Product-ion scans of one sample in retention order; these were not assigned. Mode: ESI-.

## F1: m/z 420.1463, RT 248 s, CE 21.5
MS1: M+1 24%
# Large, 50-100%
97.930; 375.149
# Medium, 15-50%
98.938; 113.925; 142.928
# Small, 0-15%
76.062; 176.171; 330.161; 357.137; 414.106

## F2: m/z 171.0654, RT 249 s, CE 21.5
# Large, 50-100%
127.075
# Medium, 15-50%
171.066
# Small, 0-15%
109.064; 115.919

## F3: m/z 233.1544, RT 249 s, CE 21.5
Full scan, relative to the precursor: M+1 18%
# Large, 50-100%
233.154
# Small, 0-15%
81.930; 83.002; 83.049; 97.065; 99.007; 129.018; 159.065; 188.942

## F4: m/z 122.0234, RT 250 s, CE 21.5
# Large, 50-100%
122.024
# Medium, 15-50%
94.028
# Small, 0-15%
84.002; 90.016; 116.836

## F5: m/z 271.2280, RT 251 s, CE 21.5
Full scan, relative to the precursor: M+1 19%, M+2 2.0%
# Large, 50-100%
271.228
# Small, 0-15%
225.222

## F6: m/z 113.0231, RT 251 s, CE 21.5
# Large, 50-100%
68.994

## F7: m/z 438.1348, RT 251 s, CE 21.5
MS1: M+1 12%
# Large, 50-100%
99.924; 115.919; 144.923; 393.138
# Medium, 15-50%
100.932; 112.984
# Small, 0-15%
61.023; 84.004; 113.842; 188.979; 275.326; 341.697

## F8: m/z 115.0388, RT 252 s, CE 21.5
# Large, 50-100%
99.924
# Small, 0-15%
68.994; 97.930

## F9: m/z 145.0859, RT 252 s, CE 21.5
# Large, 50-100%
100.932; 115.919
# Small, 0-15%
69.952; 83.049; 99.924; 101.059; 101.932; 116.919; 116.927; 145.086

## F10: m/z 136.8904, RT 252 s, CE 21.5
# Large, 50-100%
136.891
# Small, 0-15%
82.026; 93.033; 99.924; 132.153

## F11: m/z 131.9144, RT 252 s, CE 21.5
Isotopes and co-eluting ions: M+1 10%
# Large, 50-100%
115.919
# Small, 0-15%
99.924; 100.932

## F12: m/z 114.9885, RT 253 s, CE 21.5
# Large, 50-100%
99.924
# Small, 0-15%
68.994; 97.930

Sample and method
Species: Solanum lycopersicum
Mass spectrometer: Thermo Q Exactive Plus Orbitrap
Study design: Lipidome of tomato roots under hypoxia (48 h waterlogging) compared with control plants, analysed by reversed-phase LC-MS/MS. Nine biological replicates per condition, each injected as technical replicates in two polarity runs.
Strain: Moneymaker
Extract: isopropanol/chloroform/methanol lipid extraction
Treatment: hypoxia (48 h waterlogging)
Method: C30 reversed phase, negative mode
Material: roots
Title: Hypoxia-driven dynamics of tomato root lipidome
